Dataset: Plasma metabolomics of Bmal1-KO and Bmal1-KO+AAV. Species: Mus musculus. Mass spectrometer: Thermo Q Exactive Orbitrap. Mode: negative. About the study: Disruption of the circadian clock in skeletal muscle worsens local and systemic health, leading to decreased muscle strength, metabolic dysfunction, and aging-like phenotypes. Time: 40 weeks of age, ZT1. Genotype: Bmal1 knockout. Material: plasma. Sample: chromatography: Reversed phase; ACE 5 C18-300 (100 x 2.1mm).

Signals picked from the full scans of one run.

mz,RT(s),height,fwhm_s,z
176.028,71,1.1e5,3,-
580.108,71,9.7e4,3,1
493.147,71,9.4e4,2,-
204.984,71,3.1e5,3,-
214.065,71,2.0e5,3,-
318.075,71,1.9e5,3,-
170.944,71,1.6e5,10,-
542.153,71,5.8e5,3,1
286.040,71,5.5e5,3,1
226.966,71,4.0e5,3,1
236.995,71,3.5e5,3,1
98.007,71,3.5e5,3,-
296.068,71,3.4e5,3,1
194.997,71,2.5e5,2,-
127.014,71,2.5e5,3,-
564.134,71,2.2e5,3,1
457.169,71,2.0e5,2,1
230.077,71,2.0e5,3,-
220.939,71,1.8e5,7,-
205.035,71,1.6e5,3,-
199.019,71,1.6e5,5,-
202.036,71,1.1e5,2,-
558.126,71,1.0e5,3,-
206.981,71,1.0e5,2,-
293.049,71,7.0e5,2,1
131.035,71,4.1e5,4,-
226.978,71,3.6e5,2,-
168.981,71,2.4e5,2,-
275.038,71,1.7e5,2,-
248.960,71,1.5e5,4,-
182.976,71,1.4e5,3,-
302.013,71,1.3e5,2,-
185.093,71,1.1e5,3,-
217.083,72,3.3e5,3,1
188.093,72,1.1e5,3,-
261.109,72,2.1e5,3,-
305.012,72,1.1e5,2,-
305.099,72,9.7e4,5,-
176.056,72,4.5e5,3,1
110.970,72,2.0e5,10,-
348.123,72,1.6e5,2,-
277.054,72,1.1e5,2,-
233.028,72,1.0e5,3,-
245.027,72,1.4e5,2,-
299.099,72,1.2e5,2,-
307.083,72,1.0e5,2,-
218.067,72,3.6e5,3,1
128.960,72,2.3e5,9,-
187.022,73,6.2e5,3,1
176.993,73,8.7e5,3,1
167.011,73,7.8e5,3,-
180.973,73,2.3e5,7,-
187.109,73,1.6e5,3,-
189.004,73,2.1e5,5,-
159.030,73,1.0e5,7,-
168.963,73,3.5e5,3,-
147.030,74,6.9e5,3,1
174.956,74,2.9e5,3,-
353.010,74,2.6e5,7,-
164.927,74,1.4e5,8,-
178.978,74,1.1e5,3,-
129.056,74,1.0e5,11,-
158.978,74,1.0e5,3,-
171.020,74,9.9e4,1,-
202.972,74,2.0e5,4,-
190.928,74,9.4e4,2,-
252.018,75,2.3e5,3,1
224.999,75,1.5e5,1,-
169.062,75,1.4e5,2,-
224.955,75,1.4e5,3,-
218.982,75,1.0e5,1,-
197.808,75,9.3e4,2,-
162.957,75,3.9e5,2,-
231.048,75,2.4e5,1,-
172.985,75,2.0e5,1,-
254.981,75,1.1e5,2,-
275.038,75,1.1e5,1,-
258.996,75,2.7e5,1,-
267.023,75,2.0e5,2,-
161.009,75,1.9e5,6,-
164.954,75,1.3e5,2,-
152.035,75,1.5e5,3,-
221.066,75,1.3e5,2,-
173.994,75,1.2e5,3,-
277.073,75,1.0e5,1,-
175.025,76,8.8e5,3,-
208.973,76,2.1e5,3,-
261.062,76,1.8e5,1,-
117.019,76,4.9e5,4,-
315.117,76,6.6e5,2,1
173.009,76,4.0e5,3,-
174.088,76,6.0e5,3,-
225.085,76,2.9e5,2,-
229.083,76,2.6e5,2,-
337.099,76,1.7e5,2,-
159.114,76,1.6e5,2,-
173.057,76,4.7e5,4,-
369.005,76,4.1e5,11,-
158.046,76,1.7e5,1,-
121.014,76,1.2e5,1,-
74.024,76,5.7e5,4,-
71.013,76,5.5e5,1,-
125.001,77,8.0e5,5,-
96.960,77,6.1e5,47,-
425.031,77,2.0e5,2,-
193.035,77,1.6e5,2,-
126.998,77,3.1e5,4,-
258.096,77,2.6e5,3,-
105.019,77,1.9e5,1,-
149.009,77,3.1e5,4,-
219.009,77,2.0e5,1,-
381.039,77,1.7e5,2,-
269.025,77,5.1e5,13,-
263.008,77,4.1e5,13,-
278.124,77,4.3e5,2,-
135.030,77,3.0e5,2,-
115.020,77,1.7e5,3,-
92.031,78,2.6e5,4,-
307.035,78,5.3e5,7,-
235.039,78,9.7e4,3,-
71.013,78,5.5e5,3,-
247.030,78,2.1e5,1,-
218.015,78,2.5e5,1,-
99.009,78,1.7e5,6,-
375.021,78,9.5e4,5,-
313.051,79,4.6e5,6,-
221.012,79,4.5e5,5,-
232.975,79,4.4e5,6,-
89.096,79,5.1e5,2,-
89.095,79,5.5e5,5,-
96.969,79,2.6e5,13,-
172.025,79,2.0e5,4,-
323.006,79,1.9e5,1,-
231.967,79,1.8e5,5,-
208.028,79,2.0e5,1,-
243.967,79,1.4e5,1,-
88.953,79,5.5e5,4,-
114.019,80,2.6e5,2,-
259.033,80,2.1e5,2,-
167.023,80,3.7e5,2,-
210.044,80,2.5e5,2,-
355.073,80,2.0e5,1,-
246.005,80,1.5e5,2,-
311.047,80,1.4e5,2,-
285.081,80,1.4e5,1,-
169.019,80,1.3e5,2,-
311.109,80,1.2e5,2,-
188.056,80,3.4e5,2,-
189.004,80,2.4e5,2,-
165.030,80,2.3e5,2,-
413.130,80,1.4e5,2,-
299.050,80,1.2e5,2,-
88.954,80,2.5e5,1,-
147.018,80,1.8e5,4,-
222.081,80,1.1e5,1,-
321.031,80,1.1e5,1,-
231.048,80,4.6e5,2,-
217.083,80,4.2e5,2,-
146.046,81,4.8e5,2,-
182.045,81,1.5e5,2,-
128.035,81,9.5e4,1,-
390.137,81,2.1e5,2,-
163.061,81,1.4e5,3,-
459.086,81,1.0e5,3,-
188.093,81,5.3e5,2,1
314.100,81,1.6e5,2,-
481.069,81,9.9e4,4,-
202.972,82,2.6e5,4,-
166.996,82,5.5e5,7,1
279.009,82,3.2e5,5,-
313.018,82,1.9e5,4,-
224.955,82,1.4e5,3,-
176.056,82,1.3e5,3,-
258.996,82,1.6e5,9,-
163.025,83,3.9e5,3,-
234.134,83,1.6e5,2,1
436.193,83,9.6e4,2,1
366.995,84,9.3e4,2,-
263.097,84,1.5e5,3,-
149.045,84,2.7e5,3,1
172.985,84,1.6e5,12,-
71.013,85,1.1e5,3,-
245.064,85,1.1e5,3,-
146.028,85,7.5e5,5,-
89.112,85,2.7e5,1,-
258.042,85,1.6e5,5,1
299.085,85,1.6e5,3,1
100.003,85,1.0e5,20,-
347.109,86,4.6e5,3,1
217.119,86,2.2e5,3,1
160.842,86,9.5e4,5,-
146.046,86,5.5e5,5,1
293.054,86,2.9e5,4,1
303.083,86,2.6e5,3,-
257.078,86,1.7e5,3,1
188.949,86,1.6e5,8,-
91.028,87,3.3e5,2,-
158.015,88,1.8e5,20,-
229.083,88,1.9e5,4,1
163.061,89,1.1e5,4,-
